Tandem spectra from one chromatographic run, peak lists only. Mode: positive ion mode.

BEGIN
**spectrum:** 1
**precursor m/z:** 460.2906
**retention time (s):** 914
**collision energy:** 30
m/z,INTENSITY
88.1123,33
159.0651,100
280.8737,30
383.3139,44
END

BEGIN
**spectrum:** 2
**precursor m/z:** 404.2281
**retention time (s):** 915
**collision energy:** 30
m/z,INTENSITY
70.7329,81
88.1119,100
105.0760,86
174.2291,80
END

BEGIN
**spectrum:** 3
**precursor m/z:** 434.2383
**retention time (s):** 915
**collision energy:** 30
m/z,INTENSITY
123.5248,76
156.1570,86
163.7340,100
165.3058,85
177.5843,73
END

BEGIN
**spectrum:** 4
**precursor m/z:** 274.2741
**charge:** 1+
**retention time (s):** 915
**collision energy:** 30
m/z,INTENSITY
51.3328,23
65.2264,28
98.0852,24
107.8759,22
139.1906,27
274.2742,100
END

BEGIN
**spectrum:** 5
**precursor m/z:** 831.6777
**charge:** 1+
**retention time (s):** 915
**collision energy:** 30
m/z,INTENSITY
93.5076,11
120.7414,11
184.0733,100
431.5299,12
448.0082,14
END

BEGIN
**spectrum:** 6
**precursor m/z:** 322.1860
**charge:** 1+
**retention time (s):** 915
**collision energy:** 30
m/z,INTENSITY
69.3648,100
111.9358,93
END

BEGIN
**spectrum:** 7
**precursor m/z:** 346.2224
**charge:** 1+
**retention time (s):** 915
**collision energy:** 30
m/z,INTENSITY
99.0435,100
150.9482,94
193.0163,96
306.2327,93
END

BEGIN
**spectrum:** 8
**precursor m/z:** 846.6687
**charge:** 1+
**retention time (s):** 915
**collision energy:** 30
m/z,INTENSITY
184.0425,2
184.0516,3
184.0731,100
618.5521,3
788.6124,7
END

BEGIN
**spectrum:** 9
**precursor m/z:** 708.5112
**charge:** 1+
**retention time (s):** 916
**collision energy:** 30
m/z,INTENSITY
300.8184,21
495.2628,100
551.3264,69
607.3984,65
630.7127,23
663.4537,40
END

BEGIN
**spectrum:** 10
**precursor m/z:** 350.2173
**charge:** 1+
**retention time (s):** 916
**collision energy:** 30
m/z,INTENSITY
70.5432,86
85.4542,94
127.0859,91
152.7004,100
215.3268,95
END

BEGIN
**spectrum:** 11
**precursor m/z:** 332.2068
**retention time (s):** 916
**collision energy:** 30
m/z,INTENSITY
66.8230,100
113.8425,87
137.3933,85
171.8930,80
END

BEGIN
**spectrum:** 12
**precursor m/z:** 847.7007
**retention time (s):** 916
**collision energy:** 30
m/z,INTENSITY
184.0522,4
184.0731,100
185.0773,7
789.6293,6
END

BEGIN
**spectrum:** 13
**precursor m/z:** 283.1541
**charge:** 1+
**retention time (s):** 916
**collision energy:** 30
m/z,INTENSITY
55.3844,97
59.6914,94
74.2109,100
90.0255,98
END

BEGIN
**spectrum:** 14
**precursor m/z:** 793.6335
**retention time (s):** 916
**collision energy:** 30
m/z,INTENSITY
86.0965,6
125.0001,3
144.1021,4
184.0732,100
185.0766,37
186.0776,30
187.0815,7
368.3525,6
793.6354,3
END

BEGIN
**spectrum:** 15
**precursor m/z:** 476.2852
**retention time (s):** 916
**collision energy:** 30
m/z,INTENSITY
56.2186,87
62.4503,87
76.0487,85
125.6701,84
130.5499,86
284.5946,100
422.8995,100
END

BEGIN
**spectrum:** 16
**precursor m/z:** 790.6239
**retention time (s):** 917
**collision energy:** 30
m/z,INTENSITY
86.0962,3
184.0733,100
185.0766,12
END

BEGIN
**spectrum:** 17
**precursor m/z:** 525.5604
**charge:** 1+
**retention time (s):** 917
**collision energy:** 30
m/z,INTENSITY
89.0592,57
101.0583,48
133.0863,100
150.1846,51
151.1537,52
210.9830,52
262.8648,53
END

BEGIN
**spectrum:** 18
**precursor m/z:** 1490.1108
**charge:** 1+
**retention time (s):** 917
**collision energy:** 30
m/z,INTENSITY
184.0739,7
215.0168,2
279.2686,2
392.7104,3
419.9495,2
426.4922,2
578.0673,3
589.5571,6
590.5541,5
591.5348,80
592.5383,9
617.4194,3
617.5498,100
617.6805,3
618.5515,17
977.7984,3
END

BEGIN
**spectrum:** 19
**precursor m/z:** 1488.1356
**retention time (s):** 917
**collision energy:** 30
m/z,INTENSITY
184.0725,8
589.5552,98
590.5522,18
617.5496,100
618.5547,22
END

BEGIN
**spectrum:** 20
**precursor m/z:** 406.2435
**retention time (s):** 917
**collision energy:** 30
m/z,INTENSITY
50.9616,70
55.9096,72
57.9014,70
93.1168,74
101.8725,78
108.8427,70
123.0166,70
127.0028,85
165.8951,70
171.8805,74
174.9643,77
175.1506,72
183.1970,68
210.8652,74
240.8543,72
242.9919,83
245.9808,88
273.7168,78
283.1106,75
284.0669,71
312.3227,84
321.0583,69
321.2163,71
327.0747,79
334.6748,100
337.9620,72
366.1192,75
373.4426,70
END

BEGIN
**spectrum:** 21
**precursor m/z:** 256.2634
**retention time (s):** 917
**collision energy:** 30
m/z,INTENSITY
84.2112,15
189.3699,13
191.7733,13
239.1286,16
256.2637,100
END

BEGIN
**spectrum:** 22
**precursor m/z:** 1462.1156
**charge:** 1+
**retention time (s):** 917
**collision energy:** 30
m/z,INTENSITY
179.1546,19
184.0737,22
237.1054,17
563.5413,52
589.5529,100
591.5346,92
617.5534,74
669.9911,19
740.3503,18
925.3648,16
1326.3942,21
END

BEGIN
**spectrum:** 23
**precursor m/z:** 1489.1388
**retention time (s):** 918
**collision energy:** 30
m/z,INTENSITY
184.0732,11
308.2953,7
589.5548,32
590.5573,23
591.5352,53
617.5495,100
618.5482,38
807.8606,7
END

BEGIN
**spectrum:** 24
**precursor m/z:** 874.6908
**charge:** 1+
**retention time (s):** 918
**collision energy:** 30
m/z,INTENSITY
184.0729,100
185.0761,27
223.0951,16
269.3365,16
589.1717,19
END

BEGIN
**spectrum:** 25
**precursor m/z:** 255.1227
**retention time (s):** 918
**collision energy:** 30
m/z,INTENSITY
50.8981,100
94.0790,96
98.9323,97
120.9908,98
END

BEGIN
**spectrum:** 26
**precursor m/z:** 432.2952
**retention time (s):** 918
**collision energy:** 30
m/z,INTENSITY
88.1122,88
94.2095,100
130.6159,87
226.6328,87
405.5963,85
END

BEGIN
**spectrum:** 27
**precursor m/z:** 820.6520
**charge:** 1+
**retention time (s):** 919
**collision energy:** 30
m/z,INTENSITY
172.7887,6
184.0732,100
216.1657,7
592.5379,8
630.5297,7
END

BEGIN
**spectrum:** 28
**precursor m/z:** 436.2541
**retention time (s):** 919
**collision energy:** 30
m/z,INTENSITY
70.4186,47
82.6204,44
149.0236,100
155.5823,49
163.7423,45
425.6259,43
END

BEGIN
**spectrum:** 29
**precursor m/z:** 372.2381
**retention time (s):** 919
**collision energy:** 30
m/z,INTENSITY
83.9278,100
87.7360,92
108.3835,80
234.2998,84
285.0875,99
368.7159,100
END

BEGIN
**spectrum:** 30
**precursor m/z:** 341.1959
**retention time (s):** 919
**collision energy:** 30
m/z,INTENSITY
57.0040,92
66.8126,87
71.9482,97
113.8134,100
172.4440,100
END

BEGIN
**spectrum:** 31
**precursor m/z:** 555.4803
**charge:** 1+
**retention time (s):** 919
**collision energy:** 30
m/z,INTENSITY
89.0596,100
99.0800,27
133.0862,89
252.1018,33
410.8918,32
431.4266,31
548.2140,32
END

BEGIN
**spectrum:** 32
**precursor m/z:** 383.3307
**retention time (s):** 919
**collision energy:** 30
m/z,INTENSITY
59.8460,25
96.4656,23
125.5520,23
288.5380,34
383.3325,100
END

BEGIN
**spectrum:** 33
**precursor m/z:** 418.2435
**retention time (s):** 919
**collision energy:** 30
m/z,INTENSITY
56.0665,92
72.8846,100
85.9298,96
148.1240,93
188.8922,92
END

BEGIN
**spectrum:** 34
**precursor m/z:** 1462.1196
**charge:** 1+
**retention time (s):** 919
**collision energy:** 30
m/z,INTENSITY
184.0730,7
591.5345,100
592.5397,12
636.2116,4
END

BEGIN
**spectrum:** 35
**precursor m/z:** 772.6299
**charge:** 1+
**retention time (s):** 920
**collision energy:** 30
m/z,INTENSITY
86.0963,3
184.0732,100
185.0763,3
236.2371,7
238.2527,8
250.2527,46
251.2586,2
268.2635,4
562.5547,4
574.5558,13
576.5698,2
589.5164,3
592.5657,5
END

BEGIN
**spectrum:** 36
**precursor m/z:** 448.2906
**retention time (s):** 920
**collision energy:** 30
m/z,INTENSITY
88.1120,100
94.0182,56
97.1217,42
214.7825,47
252.1291,49
END

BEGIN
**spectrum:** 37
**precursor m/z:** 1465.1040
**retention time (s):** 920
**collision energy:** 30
m/z,INTENSITY
184.0739,12
249.1323,7
290.0843,7
588.2460,7
591.5347,100
592.5377,70
992.9243,7
1405.6794,7
END

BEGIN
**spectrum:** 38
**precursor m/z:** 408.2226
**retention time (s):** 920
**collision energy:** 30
m/z,INTENSITY
91.2570,87
132.1495,95
167.8575,100
173.6298,91
365.3937,88
END

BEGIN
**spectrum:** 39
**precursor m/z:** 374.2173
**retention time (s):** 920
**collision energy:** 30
m/z,INTENSITY
60.1702,96
65.2616,99
68.3843,90
73.8620,90
76.4450,88
115.3878,100
190.7760,93
199.9858,92
END

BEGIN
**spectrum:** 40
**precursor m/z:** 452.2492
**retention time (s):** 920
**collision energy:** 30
m/z,INTENSITY
89.0595,100
133.0866,80
177.2082,70
239.1511,93
END

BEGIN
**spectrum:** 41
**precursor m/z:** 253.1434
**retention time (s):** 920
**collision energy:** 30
m/z,INTENSITY
63.0535,89
83.2179,98
90.5320,100
91.1294,99
134.5931,90
136.8731,88
END

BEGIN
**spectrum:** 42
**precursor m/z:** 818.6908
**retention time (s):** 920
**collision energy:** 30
m/z,INTENSITY
138.8784,8
184.0731,100
185.0765,19
458.4201,9
524.0093,8
647.0145,8
664.8130,10
677.3507,10
END

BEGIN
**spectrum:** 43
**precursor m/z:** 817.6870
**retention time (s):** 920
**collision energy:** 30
m/z,INTENSITY
86.0962,4
104.1072,3
134.1093,3
184.0732,100
185.0766,20
186.0773,14
205.1775,3
END

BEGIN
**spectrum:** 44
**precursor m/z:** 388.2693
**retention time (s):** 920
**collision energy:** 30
m/z,INTENSITY
63.9946,42
88.1118,100
113.8621,44
364.7602,34
END

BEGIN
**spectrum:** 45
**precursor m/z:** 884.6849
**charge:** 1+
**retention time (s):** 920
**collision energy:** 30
m/z,INTENSITY
184.0737,100
305.0956,21
613.6203,23
809.2306,23
END

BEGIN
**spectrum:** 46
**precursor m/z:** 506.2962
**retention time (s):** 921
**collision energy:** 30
m/z,INTENSITY
138.2367,90
172.0944,100
179.8446,93
END

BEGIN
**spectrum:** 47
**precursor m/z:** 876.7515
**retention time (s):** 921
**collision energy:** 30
m/z,INTENSITY
135.0332,60
184.0742,100
404.0346,58
454.9154,53
557.7687,51
END

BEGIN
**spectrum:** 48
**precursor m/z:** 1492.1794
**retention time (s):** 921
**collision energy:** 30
m/z,INTENSITY
184.0732,100
221.2226,7
548.2098,8
591.5404,25
592.5407,36
593.5428,16
617.5540,26
618.5512,50
619.5582,14
788.6283,11
1025.3920,8
END

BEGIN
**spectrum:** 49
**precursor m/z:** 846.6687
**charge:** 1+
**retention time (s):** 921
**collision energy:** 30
m/z,INTENSITY
184.0731,100
788.6166,8
END

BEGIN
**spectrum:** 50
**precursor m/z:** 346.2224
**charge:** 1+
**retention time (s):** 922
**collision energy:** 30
m/z,INTENSITY
63.8623,68
80.2328,93
113.0591,83
115.0753,100
177.3204,80
183.6411,74
220.2520,84
END

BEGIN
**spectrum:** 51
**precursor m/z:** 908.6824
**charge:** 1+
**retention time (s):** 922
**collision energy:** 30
m/z,INTENSITY
174.7999,10
184.0734,100
184.0928,13
336.7260,9
END

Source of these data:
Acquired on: Thermo Orbitrap ID-X Tribrid
Method: positive mode lipidomics, C18
Run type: pooled QC
Sample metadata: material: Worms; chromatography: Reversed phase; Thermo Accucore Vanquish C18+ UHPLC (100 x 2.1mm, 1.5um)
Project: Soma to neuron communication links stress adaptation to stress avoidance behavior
